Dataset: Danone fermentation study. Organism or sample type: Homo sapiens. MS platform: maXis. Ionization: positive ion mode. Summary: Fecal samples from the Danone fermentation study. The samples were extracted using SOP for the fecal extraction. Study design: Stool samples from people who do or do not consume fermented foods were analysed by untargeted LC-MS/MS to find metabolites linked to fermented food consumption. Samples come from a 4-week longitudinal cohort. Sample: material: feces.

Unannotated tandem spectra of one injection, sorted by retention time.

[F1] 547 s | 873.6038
m/z 99.080:1 / 117.092:2 / 175.134:3 / 233.174:1 / 244.166:1 / 302.208:2 / 331.212:1 / 447.292:2 / 505.333:1 / 563.374:2 / 621.420:2 / 679.458:3 / 737.501:2 / 738.500:1 / 795.542:1 / 853.581:2 / 862.607:1 / 870.122:1 / 870.616:2 / 871.126:21 / 871.629:22 / 873.604:100.

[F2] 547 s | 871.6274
m/z 101.095:9 / 115.077:9 / 117.091:29 / 175.132:19 / 244.167:10 / 302.208:10 / 389.250:9 / 447.294:19 / 505.335:23 / 563.376:15 / 621.412:22 / 622.420:11 / 679.458:18 / 680.466:9 / 737.502:20 / 795.543:16 / 853.582:15 / 863.114:13 / 868.649:17 / 869.153:14 / 870.125:12 / 871.629:100.

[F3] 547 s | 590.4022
m/z 81.033:2 / 99.081:7 / 117.089:6 / 157.104:3 / 175.132:5 / 186.124:4 / 228.815:4 / 233.172:2 / 247.823:5 / 255.159:3 / 291.213:2 / 371.741:3 / 380.248:5 / 389.253:3 / 447.293:3 / 467.310:3 / 505.343:4 / 587.438:4 / 587.547:75 / 588.555:33 / 588.813:3 / 590.400:100.

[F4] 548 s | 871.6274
m/z 115.076:7 / 117.091:9 / 175.132:12 / 215.143:8 / 389.248:14 / 447.292:19 / 505.332:15 / 563.377:22 / 621.420:24 / 622.426:8 / 679.458:18 / 680.462:9 / 737.498:18 / 738.506:11 / 795.541:20 / 796.549:8 / 853.579:11 / 868.648:12 / 869.146:13 / 869.645:8 / 870.120:13 / 871.627:100.

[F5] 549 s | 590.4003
m/z 81.033:4 / 99.081:2 / 117.090:3 / 186.124:3 / 233.175:2 / 244.165:2 / 247.828:4 / 248.164:3 / 267.179:5 / 305.872:2 / 310.308:3 / 331.236:3 / 389.246:2 / 409.276:3 / 438.288:2 / 447.288:2 / 505.334:4 / 563.365:2 / 587.547:30 / 588.472:2 / 588.552:14 / 590.400:100.

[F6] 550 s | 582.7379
m/z 81.031:80 / 87.046:43 / 115.076:43 / 117.089:75 / 137.111:39 / 157.104:42 / 157.122:43 / 175.132:100 / 186.126:42 / 215.142:54 / 228.818:40 / 244.166:96 / 247.831:87 / 248.167:52 / 273.190:44 / 331.209:41 / 389.257:78 / 409.266:48 / 438.290:66 / 447.293:76 / 505.335:43 / 563.376:64.

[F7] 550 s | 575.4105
m/z 81.030:40 / 87.044:30 / 99.079:26 / 108.086:75 / 115.076:30 / 117.090:100 / 137.105:49 / 157.119:19 / 166.125:43 / 175.132:74 / 186.124:29 / 195.149:29 / 195.806:22 / 215.148:24 / 233.175:63 / 255.211:62 / 273.223:34 / 283.265:24 / 360.246:19 / 389.254:31 / 447.297:29 / 573.441:26.

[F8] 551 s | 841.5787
m/z 87.044:76 / 99.080:9 / 117.088:9 / 137.105:7 / 203.125:10 / 229.145:12 / 261.171:7 / 287.185:16 / 487.324:9 / 525.364:10 / 707.451:7 / 737.497:7 / 791.537:9 / 820.556:27 / 821.061:17 / 821.554:17 / 837.569:8 / 838.568:10 / 838.643:8 / 839.106:22 / 839.565:14 / 841.579:100.

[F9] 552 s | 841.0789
m/z 87.044:87 / 99.080:9 / 115.075:9 / 117.090:19 / 200.121:13 / 203.127:14 / 233.175:9 / 261.169:9 / 337.094:9 / 341.201:10 / 365.135:9 / 417.241:10 / 707.469:9 / 820.554:37 / 821.052:35 / 821.545:11 / 837.074:9 / 837.595:10 / 838.616:14 / 839.095:21 / 839.573:18 / 841.079:100.

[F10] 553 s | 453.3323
m/z 81.068:4 / 184.134:4 / 187.036:100 / 188.042:21 / 193.190:3 / 205.048:10 / 220.026:3 / 223.048:4 / 228.009:4 / 271.241:3 / 271.319:5 / 283.244:3 / 433.422:3 / 442.800:3 / 448.788:3 / 449.099:4 / 450.181:5 / 451.265:6 / 451.654:4 / 453.334:83.

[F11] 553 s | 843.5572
m/z 87.045:19 / 115.074:3 / 117.093:3 / 145.085:4 / 175.134:3 / 200.121:2 / 203.127:4 / 287.184:4 / 473.275:2 / 475.284:3 / 527.413:2 / 791.527:3 / 820.552:5 / 821.054:6 / 821.566:4 / 839.568:2 / 839.608:4 / 840.907:3 / 841.080:33 / 841.237:3 / 841.586:35 / 843.555:100.

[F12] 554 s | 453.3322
m/z 88.023:2 / 109.099:5 / 124.112:2 / 133.087:2 / 141.118:2 / 154.000:3 / 187.036:49 / 188.040:4 / 204.006:2 / 205.044:3 / 215.170:4 / 251.043:2 / 339.207:2 / 379.243:2 / 380.885:3 / 382.458:2 / 398.397:2 / 432.422:3 / 433.322:2 / 435.411:2 / 450.387:3 / 453.337:100.

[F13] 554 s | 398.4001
m/z 80.951:6 / 83.086:6 / 107.086:7 / 114.086:8 / 118.885:6 / 123.115:7 / 156.106:7 / 161.091:5 / 172.171:7 / 177.124:6 / 193.190:7 / 217.197:6 / 296.159:5 / 299.173:7 / 307.301:9 / 318.030:8 / 380.323:5 / 380.389:15 / 396.370:9 / 396.422:7 / 396.466:5 / 398.402:100.

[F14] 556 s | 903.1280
m/z 99.080:2 / 117.090:6 / 186.123:2 / 302.213:2 / 331.211:2 / 389.250:2 / 390.254:2 / 447.285:3 / 505.339:2 / 563.371:2 / 621.418:2 / 679.461:2 / 734.542:4 / 737.505:3 / 795.547:2 / 899.122:2 / 899.634:2 / 900.154:14 / 900.649:13 / 901.146:11 / 901.625:11 / 903.126:100.

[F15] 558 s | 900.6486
m/z 81.031:17 / 117.090:41 / 175.133:18 / 233.173:14 / 244.163:11 / 273.187:9 / 331.208:9 / 389.253:10 / 447.295:23 / 505.335:18 / 563.376:29 / 621.418:20 / 679.461:25 / 680.459:11 / 737.502:19 / 795.540:25 / 853.582:11 / 854.598:11 / 897.666:16 / 898.178:15 / 898.642:9 / 900.648:100.

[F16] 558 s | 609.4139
m/z 81.030:7 / 117.089:10 / 175.133:3 / 186.122:5 / 215.147:4 / 233.177:2 / 247.831:3 / 267.178:7 / 273.187:3 / 305.871:2 / 380.237:3 / 383.268:3 / 387.235:3 / 389.251:4 / 409.758:3 / 438.284:3 / 445.275:3 / 447.290:4 / 496.331:3 / 505.332:5 / 590.504:3 / 609.414:100.

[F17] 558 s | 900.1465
m/z 99.080:7 / 117.090:17 / 157.122:6 / 175.133:10 / 302.209:9 / 389.248:9 / 447.290:12 / 505.335:13 / 563.379:10 / 564.379:5 / 621.419:9 / 622.421:5 / 679.457:13 / 737.504:16 / 738.499:5 / 795.550:10 / 796.549:6 / 853.583:12 / 854.593:6 / 897.668:16 / 898.172:12 / 900.148:100.

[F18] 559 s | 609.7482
m/z 81.030:4 / 117.090:8 / 175.130:7 / 186.123:4 / 215.144:3 / 233.177:4 / 244.167:6 / 247.828:5 / 248.162:5 / 267.178:7 / 273.185:3 / 313.198:2 / 325.216:3 / 331.205:4 / 380.751:2 / 389.247:6 / 447.289:3 / 505.337:4 / 525.346:3 / 554.362:2 / 563.375:4 / 609.746:100.

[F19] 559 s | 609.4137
m/z 99.079:4 / 117.091:10 / 157.109:4 / 175.133:5 / 186.127:3 / 233.172:3 / 244.162:3 / 267.176:5 / 286.866:2 / 302.207:3 / 305.875:2 / 325.225:3 / 371.235:2 / 389.251:5 / 400.262:2 / 409.267:3 / 438.289:3 / 447.293:7 / 505.348:2 / 554.368:3 / 563.362:3 / 609.415:100.

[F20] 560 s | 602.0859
m/z 81.031:92 / 117.090:100 / 175.133:68 / 186.124:55 / 215.144:70 / 228.816:47 / 244.166:47 / 247.831:41 / 248.166:68 / 273.192:50 / 302.210:40 / 302.709:39 / 319.190:41 / 380.244:46 / 409.274:63 / 438.787:51 / 445.274:41 / 447.290:89 / 467.314:42 / 505.338:44 / 563.375:49 / 599.423:90.

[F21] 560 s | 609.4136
m/z 81.031:7 / 117.091:5 / 157.108:2 / 175.132:3 / 186.124:6 / 215.151:4 / 247.831:4 / 248.167:2 / 267.178:4 / 273.183:4 / 286.860:2 / 329.196:2 / 331.209:3 / 371.238:2 / 380.251:3 / 389.252:3 / 409.263:4 / 438.281:2 / 438.795:2 / 447.296:2 / 563.372:3 / 609.416:100.

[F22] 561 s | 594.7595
m/z 81.032:26 / 87.043:34 / 99.079:54 / 108.086:78 / 115.074:24 / 117.090:100 / 137.106:47 / 157.106:27 / 166.130:36 / 175.134:54 / 195.149:31 / 215.148:48 / 233.173:38 / 234.831:16 / 244.167:20 / 273.185:25 / 310.312:36 / 327.337:16 / 389.256:23 / 447.291:29 / 505.335:23 / 563.377:26.

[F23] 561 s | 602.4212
m/z 81.032:54 / 99.080:43 / 117.091:100 / 157.122:42 / 186.123:34 / 215.144:70 / 233.174:44 / 244.167:41 / 247.832:54 / 267.178:38 / 273.188:35 / 302.210:53 / 331.210:32 / 380.244:56 / 380.746:35 / 389.250:60 / 409.267:84 / 438.287:69 / 438.791:33 / 447.291:90 / 505.339:54 / 563.370:38.

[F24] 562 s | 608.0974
m/z 81.030:56 / 117.090:100 / 157.101:42 / 175.130:34 / 186.124:93 / 215.146:38 / 233.172:46 / 244.165:52 / 247.830:87 / 267.175:81 / 273.185:43 / 286.859:51 / 305.870:46 / 313.195:29 / 389.253:51 / 390.267:32 / 409.266:35 / 438.292:36 / 447.291:61 / 505.333:48 / 554.372:33 / 563.378:30.

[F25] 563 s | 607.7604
m/z 81.031:42 / 99.083:49 / 101.094:32 / 117.091:75 / 175.130:34 / 186.123:46 / 215.142:35 / 244.164:68 / 247.830:72 / 251.186:29 / 267.174:100 / 273.184:84 / 305.871:30 / 313.202:48 / 344.901:43 / 380.249:34 / 389.249:37 / 409.772:30 / 438.282:53 / 447.293:59 / 505.334:50 / 563.377:53.

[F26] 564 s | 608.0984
m/z 117.092:91 / 157.122:47 / 175.133:45 / 186.125:90 / 215.137:47 / 244.166:70 / 247.826:87 / 248.163:50 / 267.178:61 / 273.183:44 / 305.873:100 / 313.200:60 / 325.221:72 / 331.217:69 / 380.253:51 / 389.247:89 / 438.290:57 / 447.291:75 / 467.305:51 / 505.328:67 / 563.376:58 / 605.429:43.

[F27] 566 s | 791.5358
m/z 87.044:11 / 99.078:14 / 117.090:12 / 155.180:7 / 157.123:19 / 195.101:10 / 206.145:8 / 227.201:12 / 264.181:8 / 293.201:7 / 365.143:11 / 445.220:7 / 747.474:9 / 768.532:16 / 769.028:10 / 787.559:17 / 788.054:7 / 788.541:20 / 789.058:34 / 789.400:10 / 789.564:49 / 791.532:100.

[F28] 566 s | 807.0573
m/z 81.032:12 / 99.082:9 / 117.092:12 / 157.125:10 / 186.125:11 / 215.149:6 / 233.176:6 / 235.168:5 / 264.181:8 / 303.204:7 / 447.528:6 / 533.332:6 / 760.514:6 / 795.588:6 / 803.597:13 / 803.634:15 / 804.073:14 / 804.495:8 / 804.583:26 / 805.074:13 / 805.537:27 / 807.060:100.

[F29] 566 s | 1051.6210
m/z 87.040:4 / 251.124:15 / 329.198:6 / 337.104:8 / 365.201:8 / 639.265:5 / 865.490:6 / 866.414:5 / 866.886:5 / 882.681:7 / 921.470:12 / 922.471:11 / 967.668:7 / 968.166:6 / 995.488:7 / 995.544:7 / 996.559:6 / 1009.763:7 / 1048.724:14 / 1049.600:25 / 1049.726:7 / 1051.616:100.

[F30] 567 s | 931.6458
m/z 87.043:2 / 117.089:3 / 302.202:2 / 331.226:3 / 389.260:3 / 447.288:3 / 561.364:2 / 621.422:7 / 622.416:3 / 677.442:2 / 795.543:4 / 853.582:3 / 865.597:2 / 911.631:3 / 928.124:3 / 928.168:6 / 928.643:4 / 928.689:7 / 929.169:13 / 929.670:16 / 929.782:2 / 931.646:100.

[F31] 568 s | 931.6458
m/z 81.031:1 / 115.077:2 / 117.091:2 / 157.121:2 / 175.133:2 / 233.172:2 / 331.220:1 / 389.263:2 / 505.339:2 / 563.375:2 / 621.423:3 / 679.453:1 / 795.539:2 / 902.615:1 / 911.628:2 / 927.655:2 / 927.702:2 / 928.160:3 / 928.664:5 / 929.166:17 / 929.671:18 / 931.645:100.

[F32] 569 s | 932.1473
m/z 115.074:2 / 117.091:1 / 175.131:2 / 233.177:1 / 389.255:1 / 447.296:2 / 505.339:2 / 563.374:2 / 621.420:2 / 679.451:2 / 737.497:2 / 795.547:3 / 796.553:1 / 853.586:2 / 928.165:2 / 928.667:3 / 928.723:1 / 929.166:22 / 929.667:21 / 930.172:15 / 930.641:23 / 932.146:100.

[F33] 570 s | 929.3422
m/z 81.046:18 / 87.061:9 / 99.098:11 / 117.112:19 / 175.167:12 / 233.214:9 / 389.321:19 / 447.376:12 / 505.433:16 / 563.478:21 / 564.491:9 / 621.536:18 / 622.539:12 / 679.590:24 / 737.637:13 / 795.691:16 / 796.697:9 / 853.753:10 / 911.799:10 / 926.864:15 / 927.361:11 / 929.345:100.

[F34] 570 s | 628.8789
m/z 81.046:3 / 117.115:6 / 175.166:6 / 186.159:4 / 244.213:4 / 247.207:4 / 247.877:5 / 267.226:4 / 286.916:2 / 291.274:2 / 325.275:4 / 380.322:2 / 389.329:3 / 438.366:3 / 447.374:7 / 505.431:5 / 563.479:3 / 621.545:4 / 625.603:5 / 626.568:3 / 626.618:3 / 628.880:100.

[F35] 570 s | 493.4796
m/z 89.073:3 / 117.112:2 / 167.137:3 / 187.068:3 / 187.182:2 / 189.087:2 / 207.173:2 / 227.182:2 / 230.982:2 / 270.190:2 / 284.112:2 / 326.151:2 / 364.316:3 / 370.209:3 / 381.328:7 / 382.345:3 / 413.429:2 / 441.296:5 / 452.117:2 / 453.440:2 / 475.534:3 / 493.477:100.

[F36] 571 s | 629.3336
m/z 81.062:4 / 99.117:4 / 117.136:6 / 157.180:3 / 175.200:4 / 186.198:5 / 215.227:4 / 247.922:4 / 267.276:4 / 273.292:4 / 302.324:4 / 305.988:3 / 380.391:3 / 389.398:3 / 447.464:4 / 505.529:4 / 563.592:3 / 621.658:5 / 626.742:4 / 627.350:3 / 627.690:4 / 629.335:100.

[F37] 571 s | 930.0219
m/z 99.118:13 / 117.134:15 / 175.200:17 / 233.263:9 / 331.332:8 / 389.404:13 / 447.465:15 / 505.525:24 / 563.585:31 / 621.656:25 / 622.660:14 / 677.703:10 / 679.721:30 / 737.781:30 / 738.783:12 / 795.848:24 / 853.908:10 / 854.923:8 / 927.029:14 / 928.053:9 / 928.520:17 / 930.022:100.

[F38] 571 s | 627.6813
m/z 81.061:46 / 99.119:40 / 117.135:100 / 175.198:40 / 186.194:65 / 215.225:31 / 247.923:89 / 248.258:47 / 267.279:54 / 273.292:48 / 302.323:49 / 313.319:33 / 331.356:32 / 344.697:35 / 409.424:41 / 447.464:60 / 505.524:39 / 525.547:37 / 563.591:58 / 621.650:62 / 625.735:88 / 627.688:53.

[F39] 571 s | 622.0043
m/z 81.061:55 / 99.119:43 / 117.136:92 / 175.198:60 / 186.195:100 / 215.227:35 / 244.258:74 / 247.931:48 / 273.290:37 / 302.318:49 / 313.317:34 / 331.349:44 / 371.383:47 / 389.399:52 / 438.458:44 / 447.459:48 / 505.528:41 / 563.596:46 / 618.972:53 / 619.321:48 / 619.602:92 / 619.664:40.

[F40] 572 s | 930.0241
m/z 99.118:6 / 117.133:9 / 175.200:11 / 233.266:6 / 389.400:7 / 447.461:9 / 505.527:11 / 563.591:15 / 564.594:4 / 621.654:11 / 679.719:18 / 737.782:13 / 795.840:11 / 796.849:6 / 853.906:9 / 911.973:6 / 921.002:5 / 927.041:9 / 927.549:8 / 928.048:7 / 928.517:9 / 930.024:100.

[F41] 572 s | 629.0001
m/z 81.062:5 / 117.134:4 / 175.198:5 / 186.194:4 / 233.267:3 / 244.261:3 / 247.923:5 / 267.274:4 / 273.288:3 / 331.336:2 / 344.696:2 / 389.398:3 / 438.458:2 / 447.462:5 / 505.531:2 / 525.542:2 / 563.599:2 / 619.646:2 / 621.654:4 / 625.734:5 / 626.745:2 / 629.000:100.

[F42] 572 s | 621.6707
m/z 81.062:49 / 117.136:100 / 175.198:41 / 186.193:49 / 244.257:55 / 244.762:29 / 247.924:74 / 248.257:29 / 267.279:28 / 273.283:43 / 380.387:29 / 387.381:28 / 389.400:54 / 409.422:45 / 438.456:60 / 438.957:37 / 447.465:64 / 467.485:42 / 505.530:53 / 563.597:39 / 619.610:69 / 619.667:31.

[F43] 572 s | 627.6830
m/z 81.062:39 / 99.117:41 / 117.134:87 / 175.198:33 / 186.193:65 / 215.228:31 / 244.258:37 / 247.922:56 / 267.279:38 / 273.290:31 / 286.967:50 / 305.986:60 / 364.055:30 / 389.398:100 / 447.461:69 / 467.482:35 / 505.525:62 / 563.589:51 / 621.654:73 / 622.661:36 / 625.734:67 / 627.690:51.

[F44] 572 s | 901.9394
m/z 81.060:3 / 87.077:25 / 99.119:6 / 117.135:4 / 145.140:3 / 157.181:3 / 175.199:3 / 233.262:4 / 258.261:5 / 475.468:3 / 849.897:3 / 850.408:3 / 878.855:3 / 878.921:14 / 879.441:8 / 879.922:6 / 880.442:6 / 899.282:3 / 899.465:23 / 899.621:3 / 899.961:28 / 901.942:100.

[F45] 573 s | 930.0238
m/z 99.118:6 / 117.135:10 / 175.200:6 / 302.325:5 / 389.401:7 / 447.462:12 / 505.526:13 / 563.593:16 / 621.652:13 / 679.720:12 / 680.726:7 / 737.786:15 / 738.787:6 / 795.841:11 / 796.847:6 / 853.911:7 / 911.974:7 / 927.045:12 / 927.553:9 / 928.040:7 / 928.512:9 / 930.025:100.

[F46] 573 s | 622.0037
m/z 81.063:37 / 115.117:46 / 117.135:100 / 175.198:44 / 186.195:60 / 228.907:47 / 233.258:38 / 244.258:35 / 247.922:70 / 273.292:59 / 302.322:33 / 389.398:44 / 438.458:46 / 447.466:94 / 467.489:34 / 467.989:34 / 496.520:35 / 505.522:62 / 563.595:34 / 618.983:47 / 619.602:74 / 619.679:53.

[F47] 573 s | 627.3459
m/z 117.135:86 / 157.183:39 / 175.200:50 / 233.262:47 / 244.256:54 / 247.924:100 / 267.278:42 / 305.987:43 / 317.293:64 / 325.345:37 / 331.338:43 / 380.388:58 / 389.400:58 / 447.464:60 / 448.470:43 / 467.492:37 / 496.517:46 / 505.524:56 / 563.594:58 / 621.649:58 / 625.737:92 / 627.348:43.

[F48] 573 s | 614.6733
m/z 81.065:24 / 87.077:38 / 99.119:52 / 101.134:26 / 108.126:99 / 115.118:22 / 117.134:100 / 137.157:60 / 157.182:31 / 166.192:55 / 175.199:79 / 186.194:43 / 195.880:48 / 215.232:88 / 233.264:60 / 234.269:25 / 264.281:24 / 273.288:38 / 389.397:32 / 447.459:33 / 505.525:31 / 611.636:36.

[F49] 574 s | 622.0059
m/z 81.061:68 / 99.118:90 / 117.134:100 / 175.200:71 / 186.193:97 / 215.225:51 / 228.904:48 / 233.261:60 / 244.258:63 / 247.926:70 / 248.259:46 / 267.281:47 / 273.292:85 / 302.322:47 / 380.391:59 / 389.399:59 / 409.422:62 / 438.453:66 / 447.460:66 / 505.530:50 / 619.605:68 / 619.647:52.

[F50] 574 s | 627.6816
m/z 81.061:58 / 99.117:65 / 117.136:82 / 175.195:43 / 215.225:47 / 233.263:41 / 244.258:72 / 247.924:66 / 267.280:71 / 317.290:80 / 325.675:43 / 331.338:42 / 389.400:64 / 409.423:53 / 438.453:77 / 447.464:100 / 496.517:54 / 505.522:78 / 563.592:54 / 621.663:83 / 625.746:63 / 627.683:44.

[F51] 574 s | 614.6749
m/z 81.064:23 / 87.077:41 / 99.118:45 / 108.128:73 / 115.117:23 / 117.134:100 / 137.158:59 / 157.180:31 / 166.190:42 / 175.202:87 / 186.194:41 / 195.222:22 / 233.262:53 / 244.259:28 / 253.939:19 / 273.299:23 / 291.325:21 / 389.394:37 / 447.461:42 / 563.589:22 / 611.619:18 / 611.703:20.

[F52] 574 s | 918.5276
m/z 99.118:56 / 101.134:36 / 117.135:100 / 157.181:41 / 175.199:87 / 186.194:51 / 215.227:42 / 233.262:45 / 244.258:76 / 273.290:62 / 291.327:37 / 302.323:59 / 331.352:38 / 447.465:45 / 505.525:50 / 563.591:57 / 621.655:52 / 679.715:49 / 737.781:60 / 795.847:60 / 853.913:33 / 916.970:87.

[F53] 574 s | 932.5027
m/z 99.118:1 / 117.136:1 / 175.199:1 / 215.227:1 / 389.400:1 / 447.464:1 / 505.527:2 / 563.593:2 / 621.655:3 / 679.718:2 / 680.724:1 / 737.782:2 / 738.788:1 / 795.844:2 / 796.854:1 / 853.909:1 / 911.977:1 / 929.022:1 / 929.523:14 / 930.024:15 / 930.527:9 / 932.503:100.

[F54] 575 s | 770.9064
m/z 87.077:9 / 117.135:25 / 121.147:11 / 133.152:8 / 217.275:9 / 233.267:9 / 485.466:18 / 560.746:10 / 561.767:15 / 572.754:58 / 573.763:23 / 574.773:24 / 590.626:12 / 590.771:100 / 591.774:54 / 609.790:12 / 752.886:94 / 753.893:65 / 754.887:17 / 767.820:9 / 767.889:21 / 768.905:9.

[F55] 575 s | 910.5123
m/z 87.077:47 / 99.117:21 / 101.134:39 / 108.126:32 / 115.119:42 / 117.135:100 / 137.158:24 / 157.181:32 / 159.198:22 / 166.193:16 / 175.199:98 / 195.223:17 / 204.230:27 / 224.254:13 / 231.250:17 / 233.263:67 / 262.297:22 / 291.326:29 / 320.360:29 / 349.391:26 / 378.927:13 / 407.454:14.

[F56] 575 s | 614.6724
m/z 81.061:27 / 87.077:44 / 99.118:45 / 101.136:26 / 108.128:99 / 117.135:100 / 137.160:28 / 157.183:31 / 166.190:30 / 175.199:57 / 186.198:38 / 195.222:43 / 215.233:29 / 233.265:63 / 244.259:27 / 273.291:27 / 291.328:24 / 389.404:34 / 447.460:32 / 505.524:49 / 563.596:20 / 611.624:19.

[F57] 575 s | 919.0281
m/z 99.118:62 / 101.134:51 / 117.135:99 / 157.181:61 / 175.199:74 / 186.194:68 / 215.227:59 / 233.264:73 / 244.259:74 / 273.291:100 / 302.322:74 / 331.351:56 / 389.405:51 / 505.530:52 / 563.591:63 / 621.655:57 / 679.718:63 / 737.784:61 / 795.849:65 / 853.910:58 / 916.969:77 / 917.471:80.

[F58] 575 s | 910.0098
m/z 87.076:27 / 99.118:26 / 101.135:31 / 108.126:43 / 115.119:37 / 117.135:100 / 137.159:16 / 157.182:36 / 159.197:24 / 166.188:16 / 175.200:85 / 195.222:15 / 204.231:30 / 233.262:79 / 233.766:19 / 262.295:39 / 262.798:11 / 291.326:42 / 291.827:12 / 320.355:13 / 349.388:20 / 407.457:15.

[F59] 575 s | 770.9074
m/z 87.076:38 / 101.134:8 / 117.136:12 / 121.151:8 / 319.336:7 / 485.475:16 / 486.471:7 / 560.754:12 / 572.760:37 / 573.763:27 / 574.770:11 / 575.774:8 / 590.774:74 / 591.778:22 / 603.714:8 / 608.792:11 / 752.888:100 / 753.893:45 / 754.890:12 / 767.872:13 / 768.841:7 / 768.890:9.

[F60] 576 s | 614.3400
m/z 81.060:24 / 87.076:37 / 99.119:40 / 101.134:28 / 108.127:100 / 115.119:41 / 117.137:75 / 137.158:47 / 157.178:30 / 166.189:39 / 175.198:55 / 186.194:22 / 195.223:39 / 195.879:31 / 215.231:47 / 224.255:33 / 233.261:46 / 244.262:22 / 273.293:19 / 389.405:20 / 447.466:30 / 563.592:16.

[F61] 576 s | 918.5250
m/z 99.118:51 / 101.134:55 / 115.119:34 / 117.135:100 / 157.181:47 / 175.199:88 / 215.226:55 / 233.262:40 / 244.259:57 / 273.292:76 / 302.323:60 / 331.351:40 / 360.386:33 / 447.464:64 / 505.529:53 / 563.593:59 / 621.655:70 / 679.718:64 / 737.784:60 / 795.846:45 / 853.910:43 / 916.974:61.

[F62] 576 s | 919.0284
m/z 99.118:51 / 101.134:55 / 115.119:32 / 117.135:100 / 157.182:40 / 159.199:31 / 175.199:85 / 186.195:57 / 215.228:74 / 233.262:54 / 244.259:73 / 273.291:77 / 302.323:73 / 331.354:45 / 447.465:48 / 505.530:44 / 563.593:33 / 621.653:41 / 679.720:46 / 737.785:38 / 916.978:39 / 917.470:34.

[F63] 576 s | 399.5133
m/z 93.105:45 / 97.099:68 / 109.107:100 / 109.143:33 / 120.138:28 / 121.148:35 / 124.127:25 / 144.145:21 / 145.151:21 / 149.167:34 / 173.194:24 / 187.223:33 / 199.082:32 / 199.143:21 / 213.248:23 / 214.248:21 / 215.261:27 / 265.144:21 / 337.217:25 / 340.392:22 / 343.343:32 / 397.439:26.
